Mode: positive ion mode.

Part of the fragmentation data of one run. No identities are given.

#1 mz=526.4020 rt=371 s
282.2920:33 116.0938:39 115.0910:999 102.0595:225 97.0802:66 84.0483:245 70.0688:153

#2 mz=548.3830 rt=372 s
548.3796:999 434.2983:38 406.3026:39 309.1341:11 308.1308:110 290.1177:33 266.1190:27 248.1054:22 138.0771:16 137.0737:310

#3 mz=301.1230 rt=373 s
254.2613:108 227.9017:69 218.8825:69 205.0605:48 194.9190:73 179.0836:48 130.0930:60 91.0575:60 86.0613:73 85.0909:170 84.0838:999 80.9809:54

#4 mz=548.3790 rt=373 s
548.3815:999 434.2987:43 407.3061:11 406.3000:50 308.1310:63 290.1194:43 266.1158:10 249.1045:11 248.1089:29 147.0564:15 138.0759:19 137.0736:326

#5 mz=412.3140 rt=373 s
320.2951:71 314.2851:73 301.1198:55 286.2452:86 282.2964:58 270.8542:68 214.8768:55 203.1569:111 201.1394:55 193.0027:58 159.0827:55 156.0792:88 145.1053:55 129.0992:61 123.1198:55 120.0704:63 111.0948:83 102.0576:121 95.0852:141 95.0552:73 84.0845:999 84.0529:144 82.0732:61 81.0767:209 69.0715:58

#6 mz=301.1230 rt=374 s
260.1706:53 233.1569:47 227.2557:40 223.0984:188 200.9223:67 166.9365:42 135.0808:37 123.1182:40 108.0564:37 105.0721:84 103.0434:35 98.9893:170 94.1154:40 94.0770:39 91.0577:45 86.0709:35 85.0873:50 84.0850:999 80.9842:190 72.0495:47 70.0379:45

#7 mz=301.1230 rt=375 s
293.1819:51 286.1837:49 266.0879:58 256.2726:51 229.1140:49 214.1816:49 209.8965:110 159.0881:136 157.9249:51 155.0071:74 130.0997:49 118.0861:105 112.0822:136 98.9889:168 88.0781:51 85.0796:228 84.0858:999 82.0664:217 82.0226:49

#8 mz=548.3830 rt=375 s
548.3804:999 435.2964:13 434.2971:61 406.3042:42 308.1312:69 290.1195:27 266.1212:18 248.1074:16 138.0758:26 137.0733:407

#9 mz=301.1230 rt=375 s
254.2529:122 234.9475:101 204.8619:31 189.1382:31 165.9825:31 132.0941:44 118.0752:58 111.0933:38 94.0803:43 91.0578:67 88.0806:65 85.0904:105 84.0843:999 82.0670:63 80.9746:67

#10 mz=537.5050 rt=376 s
485.7628:124 478.8055:135 477.2765:114 468.7560:119 453.2731:119 440.0074:507 404.1108:119 308.0381:150 300.1492:129 255.2460:119 229.0676:171 181.1081:114 155.1540:171 141.1068:145 125.1025:129 109.1061:807 105.0712:124 97.1064:445 96.0957:145 95.0870:999 85.1045:114 83.0950:135 83.0886:274 81.0742:632 71.0946:223 71.0861:295 70.0690:129

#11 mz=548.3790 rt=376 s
548.3804:999 434.2971:56 406.3011:46 308.1317:78 290.1190:33 266.1178:24 248.1024:27 194.0515:14 138.0757:30 137.0734:456

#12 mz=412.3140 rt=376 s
315.2870:56 288.9300:226 266.0854:67 262.0397:77 243.0768:130 240.1431:63 159.0799:61 156.0807:56 156.0528:58 155.0055:51 148.0669:63 130.0549:63 129.1074:51 116.0351:189 102.0556:151 99.0767:121 95.0899:107 84.0839:375 84.0575:264 84.0492:999 83.0869:75 81.0698:54 71.0901:67 69.0711:63 67.0658:67 67.0546:54 56.0512:63

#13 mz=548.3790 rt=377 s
548.3768:999 530.3661:15 435.2946:16 434.2954:56 407.3066:15 406.3010:44 309.1333:13 308.1292:68 290.1170:36 266.1184:14 248.1085:11 152.0379:9 138.0740:18 137.0733:290

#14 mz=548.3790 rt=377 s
548.3785:999 530.3738:17 434.3005:38 406.3036:41 308.1298:87 290.1206:31 266.1184:28 248.1068:31 194.0505:17 138.0759:14 137.0739:470

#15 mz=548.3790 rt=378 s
548.3823:999 530.3600:21 512.3568:13 434.2987:44 413.1346:11 406.3040:40 340.1624:16 308.1469:20 308.1291:76 290.1178:36 290.0983:23 248.1077:45 194.0483:28 149.9882:12 138.0768:20 137.0726:314

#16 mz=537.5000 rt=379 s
537.5028:147 502.3896:55 502.3264:49 478.8012:62 471.3215:46 464.3069:49 446.1235:44 424.7242:77 391.2850:88 382.2067:55 371.7321:137 278.9913:53 277.2061:49 213.0004:51 187.0318:44 165.1600:104 137.1341:58 125.1380:42 124.1269:42 123.1171:268 119.0543:42 111.1243:113 109.1045:879 97.8582:44 97.1042:92 96.0934:238 95.0893:999 93.0742:85 85.1034:298 84.0895:95 83.0895:215 81.0726:867 77.0424:136 71.0894:303 69.0760:48 67.0595:145

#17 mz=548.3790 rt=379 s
548.3797:999 530.3604:13 434.2968:51 407.3022:19 348.2961:14 309.1290:27 308.1331:80 299.9017:17 290.1183:26 248.1066:49 194.0492:32 174.1257:23 152.0364:16 138.0746:16 137.0736:445 135.0869:21

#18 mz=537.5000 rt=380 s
535.3582:40 459.3138:39 419.2474:43 372.2347:46 341.0263:37 271.1499:37 239.2396:36 207.2157:39 198.1515:37 170.1581:68 155.0428:36 151.1510:72 137.1702:54 137.1411:112 125.1324:126 123.1229:126 114.1105:36 111.1252:43 111.1154:54 109.1075:346 99.0730:36 98.1039:104 97.1099:143 95.0895:999 94.0832:39 93.0723:78 91.0547:40 85.1033:234 84.0896:103 83.0900:248 81.0745:635 79.0594:43 77.0428:118 71.0903:202 69.0754:46 67.0565:36

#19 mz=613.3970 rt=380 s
314.2864:172 313.2819:999 266.0859:60 204.1321:34 186.1133:33 129.1065:180 95.0891:38 85.0865:31 84.0843:528

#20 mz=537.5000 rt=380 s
510.2859:48 479.0321:31 450.2957:36 427.3647:51 407.2336:36 404.1823:80 326.3156:63 322.1935:34 311.2698:40 209.1048:31 207.2203:56 137.1416:82 129.1107:33 123.1229:84 111.1190:78 110.1153:85 109.1052:410 99.0883:32 97.1073:182 96.0898:141 95.0895:999 93.0741:44 85.1040:188 83.0884:182 81.0733:816 71.0888:125 69.0728:100 67.0571:52

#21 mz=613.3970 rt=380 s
314.2857:128 313.2820:999 266.0861:49 186.1202:46 129.1073:135 111.0950:83 103.0447:47 95.0899:51 84.0848:568

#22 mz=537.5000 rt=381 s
537.4952:121 502.3198:43 496.1767:35 298.1061:77 137.1394:102 123.1202:198 109.1051:490 107.0895:57 98.1102:39 97.1045:239 96.0930:53 95.0900:999 93.0741:53 85.1204:64 85.1033:276 83.0913:137 82.0733:46 81.0751:646 79.0588:132 71.0896:40 69.0730:37 67.0593:178

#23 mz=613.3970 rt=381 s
315.2920:30 314.2876:123 313.2828:999 266.0856:37 204.1286:32 129.1062:76 84.0847:596

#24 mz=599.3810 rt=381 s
301.1225:52 300.2733:166 299.2675:999 243.2370:83 137.1346:44 109.1048:35 95.0901:136 84.0841:81 83.0893:41 81.0765:41 81.0685:31

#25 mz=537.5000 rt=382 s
137.1374:148 123.1234:100 109.1065:385 97.1054:142 96.0933:69 95.0898:999 86.1060:75 85.1042:46 83.0902:150 82.0753:60 81.0722:445 79.0585:52 71.0893:150 69.0735:77 67.0560:58

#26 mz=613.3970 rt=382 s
314.2854:158 313.2823:999 186.1198:57 129.1074:101 109.1036:30 95.0879:30 85.0877:51 84.0847:556

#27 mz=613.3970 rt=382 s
314.2856:165 313.2831:999 186.1166:46 129.1084:127 111.0940:36 109.1057:53 95.0895:31 84.0847:578

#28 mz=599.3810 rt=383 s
300.2691:213 299.2669:999 243.2365:69 167.1492:32 137.1385:43 123.1249:36 111.1205:43 109.1038:81 95.0886:148 85.1045:31 84.0846:149 81.0751:126

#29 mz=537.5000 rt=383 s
248.1361:33 147.0885:73 124.1237:59 123.1195:160 111.1237:95 109.1053:469 107.0869:49 98.1074:36 97.1061:154 96.0927:123 95.0895:999 93.0704:37 91.0638:39 85.1062:222 84.0863:35 83.0916:199 81.0726:394 79.0554:37 77.0438:41 71.0907:85 69.0779:39 69.0711:64 67.0584:110

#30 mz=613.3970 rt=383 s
314.2877:135 313.2827:999 186.1219:61 129.1070:107 111.0951:54 95.0910:34 84.0846:606
